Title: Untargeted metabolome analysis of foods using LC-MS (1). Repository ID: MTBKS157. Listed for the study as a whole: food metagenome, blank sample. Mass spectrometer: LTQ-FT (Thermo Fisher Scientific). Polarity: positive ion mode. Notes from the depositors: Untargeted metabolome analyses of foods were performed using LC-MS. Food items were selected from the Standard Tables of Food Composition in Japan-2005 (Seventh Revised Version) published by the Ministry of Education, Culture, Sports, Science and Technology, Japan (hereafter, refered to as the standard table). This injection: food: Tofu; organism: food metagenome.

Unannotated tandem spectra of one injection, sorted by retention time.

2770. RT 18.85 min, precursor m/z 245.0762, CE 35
strong (>30%): 226.9990
medium (5-30%): 112.0092 112.9881 134.0658 147.0607 183.1617 186.0558 199.0159 228.0545 236.1252

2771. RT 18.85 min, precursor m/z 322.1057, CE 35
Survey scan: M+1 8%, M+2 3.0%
strong (>30%): 192.9901 194.0294 195.0676 268.1897
medium (5-30%): 177.0361 178.0397 235.1522 238.1285 264.1238 306.1404

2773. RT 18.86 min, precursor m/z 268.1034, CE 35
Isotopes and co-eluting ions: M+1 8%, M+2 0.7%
strong (>30%): 135.9862

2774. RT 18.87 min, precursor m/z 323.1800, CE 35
strong (>30%): 193.0092 193.9850 238.0815
medium (5-30%): 175.8745 176.9881 234.1392 264.1292 305.1113

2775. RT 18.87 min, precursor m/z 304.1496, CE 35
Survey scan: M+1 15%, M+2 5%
strong (>30%): 175.0441
medium (5-30%): 215.0782 286.1441
weak (<5%): 157.0550

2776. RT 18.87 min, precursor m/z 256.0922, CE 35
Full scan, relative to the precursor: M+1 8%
strong (>30%): 196.0580 210.0354
medium (5-30%): 237.9206

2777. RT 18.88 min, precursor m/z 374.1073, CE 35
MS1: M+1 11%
strong (>30%): 182.0918 356.0321
medium (5-30%): 164.9790 219.2390 245.0184 330.2522 338.1597 357.2086 364.7101
weak (<5%): 136.1053

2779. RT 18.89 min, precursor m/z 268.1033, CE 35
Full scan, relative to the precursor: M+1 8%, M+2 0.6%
strong (>30%): 136.0253

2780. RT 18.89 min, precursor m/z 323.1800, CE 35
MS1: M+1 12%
strong (>30%): 192.9917 194.0241 238.0740 264.1413
medium (5-30%): 176.0451 176.8606 234.1688 258.0151 305.0652 314.1578

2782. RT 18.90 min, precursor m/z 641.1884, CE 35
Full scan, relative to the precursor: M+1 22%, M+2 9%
strong (>30%): 383.1301 512.1542
medium (5-30%): 623.2555
weak (<5%): 494.1685

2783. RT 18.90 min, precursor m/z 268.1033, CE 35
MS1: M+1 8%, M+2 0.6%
strong (>30%): 135.9523 136.9982

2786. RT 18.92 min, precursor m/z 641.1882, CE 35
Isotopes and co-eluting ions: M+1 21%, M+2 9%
strong (>30%): 383.1926 512.1885
medium (5-30%): 623.3583
weak (<5%): 494.2338

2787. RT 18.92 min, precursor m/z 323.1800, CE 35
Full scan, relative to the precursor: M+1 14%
strong (>30%): 193.0397 194.0394 238.1989 264.1214
medium (5-30%): 129.9728 175.9802 176.9800 257.9643 305.1042 313.9543

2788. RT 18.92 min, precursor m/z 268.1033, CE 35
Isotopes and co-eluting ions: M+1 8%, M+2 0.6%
strong (>30%): 135.9579 136.9760

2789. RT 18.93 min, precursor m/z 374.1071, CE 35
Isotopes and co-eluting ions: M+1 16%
strong (>30%): 182.0275
medium (5-30%): 165.0661 356.3078

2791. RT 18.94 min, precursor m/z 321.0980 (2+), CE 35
strong (>30%): 130.0328 256.6267 312.4999 383.1709 512.1946
medium (5-30%): 247.6709 289.5973 423.2681 552.2996
weak (<5%): 280.6043

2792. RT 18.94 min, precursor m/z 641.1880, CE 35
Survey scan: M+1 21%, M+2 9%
strong (>30%): 383.1851 512.1767
medium (5-30%): 623.2491

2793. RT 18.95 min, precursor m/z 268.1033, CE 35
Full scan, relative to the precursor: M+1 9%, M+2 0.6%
strong (>30%): 135.9827 136.9665

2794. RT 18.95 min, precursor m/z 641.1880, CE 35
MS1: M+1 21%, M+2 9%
strong (>30%): 383.2001 384.1788 513.3016
medium (5-30%): 512.2191 624.3413

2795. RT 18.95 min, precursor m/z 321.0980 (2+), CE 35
strong (>30%): 129.9436 256.7253 312.4746 383.1447 512.2232
medium (5-30%): 193.0286 289.6015 384.2139 513.2617 552.2723

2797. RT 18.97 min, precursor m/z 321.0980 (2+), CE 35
strong (>30%): 129.9229 256.6551 289.6061 312.4571 383.1223 512.1495
medium (5-30%): 193.0594 313.4025 384.1441 513.2153

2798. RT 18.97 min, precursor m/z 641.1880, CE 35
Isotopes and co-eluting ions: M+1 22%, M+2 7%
strong (>30%): 383.1390 384.1499 512.2180 513.2708
medium (5-30%): 624.3723

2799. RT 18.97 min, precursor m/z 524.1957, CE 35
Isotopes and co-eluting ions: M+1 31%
strong (>30%): 182.0579
medium (5-30%): 165.0146

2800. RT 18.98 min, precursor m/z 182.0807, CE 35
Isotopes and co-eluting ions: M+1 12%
strong (>30%): 164.9572
medium (5-30%): 136.0025

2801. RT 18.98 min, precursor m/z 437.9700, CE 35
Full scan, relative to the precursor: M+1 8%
strong (>30%): 291.1146 309.1504 394.0201
medium (5-30%): 273.0415

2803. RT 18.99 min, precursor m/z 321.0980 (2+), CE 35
strong (>30%): 129.9370 256.6873 312.4666 383.1547 512.1687
medium (5-30%): 193.0789 289.6978 384.1416 513.1498 552.1937

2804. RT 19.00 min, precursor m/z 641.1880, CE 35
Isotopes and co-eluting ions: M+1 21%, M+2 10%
strong (>30%): 383.1363 384.2261 512.2031 513.2040
medium (5-30%): 624.3465

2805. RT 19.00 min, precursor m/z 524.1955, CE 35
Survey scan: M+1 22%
strong (>30%): 182.0930
medium (5-30%): 165.0654 312.1196 361.9321

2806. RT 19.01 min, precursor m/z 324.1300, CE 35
strong (>30%): 268.1436
medium (5-30%): 195.0939 238.1871
weak (<5%): 264.1527

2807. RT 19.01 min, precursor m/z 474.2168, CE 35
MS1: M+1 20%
strong (>30%): 293.9698 311.9683
medium (5-30%): 288.9647 324.8242 343.2607 345.1674 357.2808 424.4160 455.9728 457.1758

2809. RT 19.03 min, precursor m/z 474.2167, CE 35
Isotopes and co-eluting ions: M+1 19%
strong (>30%): 306.7594 311.9185
medium (5-30%): 289.1788 293.8361 324.9503 358.8775 378.2238 438.1368 442.0858 458.3022

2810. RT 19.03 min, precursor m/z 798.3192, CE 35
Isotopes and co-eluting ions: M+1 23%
strong (>30%): 324.8195 486.9372 636.1968
medium (5-30%): 270.9863 342.9267 451.1013 505.3029

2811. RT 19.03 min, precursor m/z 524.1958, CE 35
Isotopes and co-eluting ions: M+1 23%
strong (>30%): 182.0091
medium (5-30%): 164.9694 343.1625 362.0000 376.1498
weak (<5%): 518.2056

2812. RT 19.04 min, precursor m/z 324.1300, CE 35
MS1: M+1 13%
strong (>30%): 268.1389
medium (5-30%): 195.0486 238.0761
weak (<5%): 264.1285

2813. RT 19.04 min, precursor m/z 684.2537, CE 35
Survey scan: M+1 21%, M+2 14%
strong (>30%): 486.9424 492.2671 618.6882 639.8649 674.3569
medium (5-30%): 376.3287 404.7243 505.0834 551.5725 588.0737

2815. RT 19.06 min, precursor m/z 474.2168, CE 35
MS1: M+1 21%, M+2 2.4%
strong (>30%): 258.8375 312.0249
medium (5-30%): 143.1849 288.9316 294.2189 311.2426 325.2473 338.0716 377.1949 456.3778

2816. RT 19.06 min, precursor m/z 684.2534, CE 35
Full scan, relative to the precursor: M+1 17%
strong (>30%): 324.9291 504.4285 639.8468
medium (5-30%): 331.1612 484.3248 486.4901 487.1176 492.4340 629.4401 671.5516

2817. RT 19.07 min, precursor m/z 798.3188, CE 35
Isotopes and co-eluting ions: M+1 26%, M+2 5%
strong (>30%): 324.8771 486.9535
medium (5-30%): 289.0127 342.9783 504.7681 636.1008

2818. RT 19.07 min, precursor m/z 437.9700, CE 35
strong (>30%): 291.0407 393.9738
medium (5-30%): 272.9992 309.0534 420.1198

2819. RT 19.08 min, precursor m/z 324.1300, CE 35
strong (>30%): 268.1589
medium (5-30%): 195.0475

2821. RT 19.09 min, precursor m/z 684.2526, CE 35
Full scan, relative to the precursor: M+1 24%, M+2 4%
strong (>30%): 486.8615 504.8295
medium (5-30%): 324.9810 432.8451 487.5145 492.0455 493.9374 606.5986 639.6473 666.4901

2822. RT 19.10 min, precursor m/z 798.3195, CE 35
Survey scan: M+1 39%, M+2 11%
strong (>30%): 324.6958 486.9580
medium (5-30%): 504.7081 505.3823 636.0769

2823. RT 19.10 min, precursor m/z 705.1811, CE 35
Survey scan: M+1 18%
strong (>30%): 543.2676

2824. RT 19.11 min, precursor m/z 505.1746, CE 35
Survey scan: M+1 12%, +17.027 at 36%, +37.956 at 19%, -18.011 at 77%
strong (>30%): 269.0891 313.2871 443.0156 486.8515
medium (5-30%): 258.2869 314.8121 324.3759 343.3676 348.3093 460.9427

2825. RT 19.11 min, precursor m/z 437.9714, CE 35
strong (>30%): 291.0463 420.9144
medium (5-30%): 273.0284 292.1793 309.1918 395.0221 402.9843
weak (<5%): 333.0493

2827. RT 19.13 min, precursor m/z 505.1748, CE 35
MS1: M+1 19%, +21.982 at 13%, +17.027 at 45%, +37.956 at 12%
strong (>30%): 325.0856 486.4846 487.1833
medium (5-30%): 162.9297 324.2795 342.8358 376.1783 461.1354 469.3109 488.9821

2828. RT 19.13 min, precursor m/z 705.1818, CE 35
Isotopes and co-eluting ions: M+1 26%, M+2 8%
strong (>30%): 543.3432

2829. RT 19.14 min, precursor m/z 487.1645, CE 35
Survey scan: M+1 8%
strong (>30%): 325.0276
medium (5-30%): 289.0294 306.7841 333.2950 374.2512 389.4274 396.7621 451.9016 469.2710 477.0830

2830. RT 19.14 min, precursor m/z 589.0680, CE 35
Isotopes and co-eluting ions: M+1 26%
strong (>30%): 366.9622 409.0830 427.0967
medium (5-30%): 306.9542 336.9175 391.1188 397.0760 536.1046 556.6533 571.0576

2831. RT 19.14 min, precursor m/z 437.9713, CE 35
strong (>30%): 291.0723 394.0091
medium (5-30%): 273.1528 309.0904 420.0905

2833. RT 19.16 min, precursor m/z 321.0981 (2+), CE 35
strong (>30%): 192.9880
medium (5-30%): 175.9666 257.2098 304.1359 383.2140 384.2075 513.2312
weak (<5%): 130.0156 385.1400 514.2433

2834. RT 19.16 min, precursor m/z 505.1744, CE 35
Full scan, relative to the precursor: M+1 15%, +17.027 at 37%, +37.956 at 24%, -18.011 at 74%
strong (>30%): 324.9841 457.0334 486.9953 496.2940
medium (5-30%): 342.7852 370.8568 414.9425 465.8653 468.9151 484.7127

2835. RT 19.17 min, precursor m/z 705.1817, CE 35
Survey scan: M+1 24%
strong (>30%): 543.2617

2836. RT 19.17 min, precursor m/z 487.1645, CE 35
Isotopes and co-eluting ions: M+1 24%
strong (>30%): 324.9646
medium (5-30%): 288.8812 324.1374 353.7366 397.0057 400.7575 425.4476 428.7347 458.7956 468.4653

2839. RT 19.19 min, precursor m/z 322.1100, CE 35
strong (>30%): 193.0128
medium (5-30%): 176.0951 257.1729 290.2532 304.2123 313.3719
weak (<5%): 130.0211 233.0903

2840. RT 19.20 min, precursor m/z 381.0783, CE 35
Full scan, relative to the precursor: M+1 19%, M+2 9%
strong (>30%): 218.8536 233.0823 249.0807 362.9835
medium (5-30%): 251.1578 319.0296 336.9434 350.8582 362.2087 372.4456

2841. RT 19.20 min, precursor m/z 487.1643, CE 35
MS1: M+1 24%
strong (>30%): 324.8815
medium (5-30%): 162.9095 270.9182 289.1447 336.3351 396.7309 433.0765 452.9364 469.1312
weak (<5%): 261.2039

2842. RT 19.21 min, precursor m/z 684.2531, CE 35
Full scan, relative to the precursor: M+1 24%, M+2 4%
strong (>30%): 488.0024 492.9557 539.9492 605.9142 647.9583 663.9706
medium (5-30%): 505.9584 576.1412 607.0580 641.1512

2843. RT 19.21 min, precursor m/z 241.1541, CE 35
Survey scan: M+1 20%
strong (>30%): 196.0864
medium (5-30%): 83.9852 127.9979 144.0503
weak (<5%): 213.1475 223.0584

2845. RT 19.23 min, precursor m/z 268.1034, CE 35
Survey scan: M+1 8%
strong (>30%): 135.9855

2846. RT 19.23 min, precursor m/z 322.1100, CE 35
strong (>30%): 193.0626
medium (5-30%): 176.0688 257.0610 304.1259
weak (<5%): 130.1020 158.0937 312.8051

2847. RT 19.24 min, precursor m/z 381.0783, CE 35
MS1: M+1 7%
strong (>30%): 146.9491 201.0042 218.9822 233.2535 249.1065 362.3758 363.0954
medium (5-30%): 276.9191 285.0727 290.9234

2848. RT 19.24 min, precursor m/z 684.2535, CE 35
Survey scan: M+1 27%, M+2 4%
strong (>30%): 486.9487 492.8506 505.9306 510.8990 537.0529
medium (5-30%): 494.0109

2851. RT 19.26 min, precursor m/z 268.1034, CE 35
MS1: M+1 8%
strong (>30%): 135.9443

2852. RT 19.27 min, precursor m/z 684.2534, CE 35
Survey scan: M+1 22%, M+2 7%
strong (>30%): 487.8971 504.5996 594.9781 635.9776
medium (5-30%): 324.7968 452.9003 486.9655 505.6094 535.3862 668.5855

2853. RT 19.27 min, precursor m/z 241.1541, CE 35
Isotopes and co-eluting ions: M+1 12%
strong (>30%): 196.0694
medium (5-30%): 83.9632 128.0858 144.0215 223.1350
weak (<5%): 199.8257

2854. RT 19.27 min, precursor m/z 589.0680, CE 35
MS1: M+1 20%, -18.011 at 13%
strong (>30%): 409.2077 427.0535
medium (5-30%): 276.9616 306.9482 336.8456 367.0861 396.9971 438.0419 536.4770 570.9035

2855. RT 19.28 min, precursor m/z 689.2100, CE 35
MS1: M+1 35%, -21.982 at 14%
strong (>30%): 527.3173

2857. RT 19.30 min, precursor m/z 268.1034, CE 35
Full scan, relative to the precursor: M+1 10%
strong (>30%): 135.9763

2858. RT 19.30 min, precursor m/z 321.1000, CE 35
strong (>30%): 130.0333 289.7389
medium (5-30%): 131.9426 192.9282 238.8754 285.2704 303.1513 311.2305 313.1917 314.6593

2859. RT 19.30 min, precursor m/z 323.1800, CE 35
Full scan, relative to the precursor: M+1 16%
strong (>30%): 193.0197 194.0265 238.1240
medium (5-30%): 176.0755 177.0888 257.9484 264.1578 287.2381 304.9930 314.2692

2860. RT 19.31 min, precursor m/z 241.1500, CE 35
strong (>30%): 196.1647
medium (5-30%): 83.9392 128.0880 144.1319 223.1373

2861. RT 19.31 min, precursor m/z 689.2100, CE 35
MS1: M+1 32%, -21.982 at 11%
strong (>30%): 527.2438
weak (<5%): 650.6616

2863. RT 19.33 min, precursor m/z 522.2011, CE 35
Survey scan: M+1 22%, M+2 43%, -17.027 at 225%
strong (>30%): 324.9354 342.7788 387.3226 504.7281 506.0576
medium (5-30%): 374.2171 375.1292 381.7007 464.6878 486.4708

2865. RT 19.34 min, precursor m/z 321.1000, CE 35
strong (>30%): 129.9963 257.2375 303.2820
medium (5-30%): 190.9567 230.9987 258.9820 262.0478 275.8251 287.8141 304.2572

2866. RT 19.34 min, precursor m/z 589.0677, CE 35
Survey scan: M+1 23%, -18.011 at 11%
strong (>30%): 409.1091 426.9876 438.1185
medium (5-30%): 306.8956 336.8823 366.9875 390.9443 396.9305 570.6904 571.3511

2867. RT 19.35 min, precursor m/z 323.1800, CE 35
strong (>30%): 193.1093 194.0405 238.0491 264.1588 305.1609
medium (5-30%): 157.8163 175.9336 176.8644 258.1566 276.9470

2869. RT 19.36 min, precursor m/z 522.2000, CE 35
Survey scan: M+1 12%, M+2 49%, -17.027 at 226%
strong (>30%): 239.1524 324.8516 343.0160 478.8369 486.8806
medium (5-30%): 323.9317 416.9453 431.8450 503.7867 504.4273

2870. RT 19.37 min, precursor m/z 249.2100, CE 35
strong (>30%): 172.8872 230.9895
medium (5-30%): 114.8970 116.8790 174.8141 203.0737

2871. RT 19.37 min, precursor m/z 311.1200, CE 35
strong (>30%): 182.0393
medium (5-30%): 135.9334 165.0029 233.2775 269.9940 276.2752 293.0351 294.1302 304.2974
weak (<5%): 265.0846

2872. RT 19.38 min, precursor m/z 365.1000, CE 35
strong (>30%): 185.0042 203.0332
medium (5-30%): 152.1735 219.1092 261.0725 302.8788 318.9904 328.9634 347.2027 348.7151

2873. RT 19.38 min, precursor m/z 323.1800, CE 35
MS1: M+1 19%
strong (>30%): 193.0350 194.0727 238.1399
medium (5-30%): 175.9582 177.1600 234.0959 264.2311 281.8981 305.0765
weak (<5%): 272.9263

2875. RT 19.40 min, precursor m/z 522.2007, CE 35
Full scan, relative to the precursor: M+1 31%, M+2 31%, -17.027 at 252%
strong (>30%): 325.0430 342.7892 458.3765
medium (5-30%): 288.8125 327.8990 342.1058 480.4515 502.8403 511.8998
weak (<5%): 403.1430

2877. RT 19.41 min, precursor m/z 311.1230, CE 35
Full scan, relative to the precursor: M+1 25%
strong (>30%): 182.0572
medium (5-30%): 165.0461 265.0177 269.9781 293.2709 294.1258 301.9150 304.2587
weak (<5%): 136.0435

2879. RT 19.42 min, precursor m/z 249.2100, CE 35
strong (>30%): 172.8556 231.2283
medium (5-30%): 203.1373 232.0570
weak (<5%): 174.9959

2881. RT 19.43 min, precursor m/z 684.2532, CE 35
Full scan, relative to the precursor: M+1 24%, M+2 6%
strong (>30%): 429.2543 486.9688 504.6014 505.2092
medium (5-30%): 324.9208 355.2678 522.5228 552.3676 564.5732 666.6468

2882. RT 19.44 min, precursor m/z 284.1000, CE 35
strong (>30%): 152.0087
weak (<5%): 265.3142

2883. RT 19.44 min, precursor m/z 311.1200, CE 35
strong (>30%): 181.9834
medium (5-30%): 136.0306 164.8744 269.7550 293.1481 294.1159

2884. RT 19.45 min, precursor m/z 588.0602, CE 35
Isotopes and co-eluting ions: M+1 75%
strong (>30%): 382.0254 425.9615 544.0859
medium (5-30%): 407.3492 425.3301 473.4976 490.4212 550.7754 558.0071 569.2279

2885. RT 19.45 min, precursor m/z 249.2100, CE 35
strong (>30%): 172.9554 231.0718
medium (5-30%): 114.9030 202.8935 221.0139
weak (<5%): 208.0580 232.0151

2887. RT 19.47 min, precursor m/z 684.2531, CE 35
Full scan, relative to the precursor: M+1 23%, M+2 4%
strong (>30%): 487.0409 505.1120 639.5557 665.5847
medium (5-30%): 448.0416

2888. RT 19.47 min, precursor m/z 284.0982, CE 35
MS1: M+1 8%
strong (>30%): 152.0293

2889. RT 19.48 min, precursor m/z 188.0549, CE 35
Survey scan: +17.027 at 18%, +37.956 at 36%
strong (>30%): 169.9837

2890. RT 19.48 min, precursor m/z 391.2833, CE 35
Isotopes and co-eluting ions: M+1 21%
strong (>30%): 149.0155 149.9980 167.8479 279.0376 279.9986 374.0282
medium (5-30%): 166.8944 245.0793 347.9800 381.2890

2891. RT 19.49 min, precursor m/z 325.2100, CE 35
strong (>30%): 268.2127 269.2465
weak (<5%): 289.0765

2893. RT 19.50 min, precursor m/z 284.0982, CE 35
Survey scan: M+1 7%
strong (>30%): 151.9313

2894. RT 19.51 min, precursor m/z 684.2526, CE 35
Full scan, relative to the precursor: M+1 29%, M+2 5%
strong (>30%): 486.7629
medium (5-30%): 235.2629 325.0515 429.1633 504.2910 504.9948 534.3136 585.8322 649.3571 663.8896

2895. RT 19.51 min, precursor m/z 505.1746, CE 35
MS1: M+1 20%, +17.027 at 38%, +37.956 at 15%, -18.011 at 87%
strong (>30%): 324.9408 486.9136
medium (5-30%): 283.2056 330.7073 342.8038 358.2520 401.2507 411.9790 469.1614 470.3983

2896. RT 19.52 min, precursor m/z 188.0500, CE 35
strong (>30%): 169.9438

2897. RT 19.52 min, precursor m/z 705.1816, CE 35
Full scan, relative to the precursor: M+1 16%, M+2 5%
strong (>30%): 543.2834
weak (<5%): 533.0599

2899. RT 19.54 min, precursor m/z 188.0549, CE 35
strong (>30%): 169.9681

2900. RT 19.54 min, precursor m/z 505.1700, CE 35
strong (>30%): 163.0997 251.0279 325.0163 342.9571 376.1207 441.1422 445.2114 486.8753
medium (5-30%): 283.0761 427.1679

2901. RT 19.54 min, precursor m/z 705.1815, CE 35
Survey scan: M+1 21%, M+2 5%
strong (>30%): 543.2368

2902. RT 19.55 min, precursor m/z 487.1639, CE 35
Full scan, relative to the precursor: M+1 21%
strong (>30%): 325.1093 443.7729
medium (5-30%): 162.9499 244.2292 324.1492 342.8789
weak (<5%): 272.1192

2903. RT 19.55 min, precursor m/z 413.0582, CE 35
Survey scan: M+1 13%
strong (>30%): 226.0330 279.0686 325.1756 368.9098 394.4132 395.0862 403.6680
medium (5-30%): 234.1431 280.1302 367.0313

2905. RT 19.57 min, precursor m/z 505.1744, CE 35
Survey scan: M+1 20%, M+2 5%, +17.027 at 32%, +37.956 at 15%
strong (>30%): 324.9586 342.9493 486.2978 487.0753
medium (5-30%): 299.2233 310.9959 325.7420 376.1667 450.8070 468.9864

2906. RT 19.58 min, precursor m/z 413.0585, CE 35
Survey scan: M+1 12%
strong (>30%): 226.0644 279.0354 280.0459 325.1061 369.1627 395.4167
medium (5-30%): 218.0467 283.0925 372.1844 375.1731

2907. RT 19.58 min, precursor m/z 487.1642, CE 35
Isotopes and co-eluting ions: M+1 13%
strong (>30%): 324.9152
medium (5-30%): 162.8763 271.1654 279.3244 288.8584 406.0102 451.3283 464.9551 468.2509
weak (<5%): 306.8565

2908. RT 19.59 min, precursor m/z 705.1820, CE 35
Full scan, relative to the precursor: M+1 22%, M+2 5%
strong (>30%): 543.2011

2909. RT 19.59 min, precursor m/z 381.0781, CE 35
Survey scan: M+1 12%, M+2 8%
strong (>30%): 200.9029 218.8394 249.1438 362.1201 363.1567 371.7316
medium (5-30%): 188.0669 224.8661 291.0654 295.1083

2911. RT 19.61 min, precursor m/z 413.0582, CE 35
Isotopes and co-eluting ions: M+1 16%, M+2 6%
strong (>30%): 225.8532 325.1604 395.1095
medium (5-30%): 279.1357 280.2749 351.0152 367.0299 369.0443 373.3211 394.2925

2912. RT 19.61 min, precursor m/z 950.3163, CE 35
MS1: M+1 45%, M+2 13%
strong (>30%): 284.1446 446.2711 876.0898 914.8751

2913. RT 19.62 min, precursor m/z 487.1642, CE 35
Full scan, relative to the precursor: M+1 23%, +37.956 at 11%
strong (>30%): 324.8911
medium (5-30%): 162.8513 422.7595 469.0059 480.7382
weak (<5%): 307.0403 464.7151

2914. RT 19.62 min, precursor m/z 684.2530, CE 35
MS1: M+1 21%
strong (>30%): 221.1972 324.9929 493.0427

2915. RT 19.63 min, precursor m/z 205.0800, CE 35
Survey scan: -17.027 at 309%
strong (>30%): 187.8601
medium (5-30%): 159.0369

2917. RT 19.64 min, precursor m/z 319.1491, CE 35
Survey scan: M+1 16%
strong (>30%): 132.0277
medium (5-30%): 188.0666
weak (<5%): 300.9860

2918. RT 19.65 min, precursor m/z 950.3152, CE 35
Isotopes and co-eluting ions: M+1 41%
strong (>30%): 643.8685 747.2097 835.1274
medium (5-30%): 787.7000

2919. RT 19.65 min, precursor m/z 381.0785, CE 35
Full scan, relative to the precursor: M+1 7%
strong (>30%): 201.0032 249.0860 363.0647 372.1585
medium (5-30%): 188.0914 188.9485 219.0411 300.1860 362.2527 373.0642
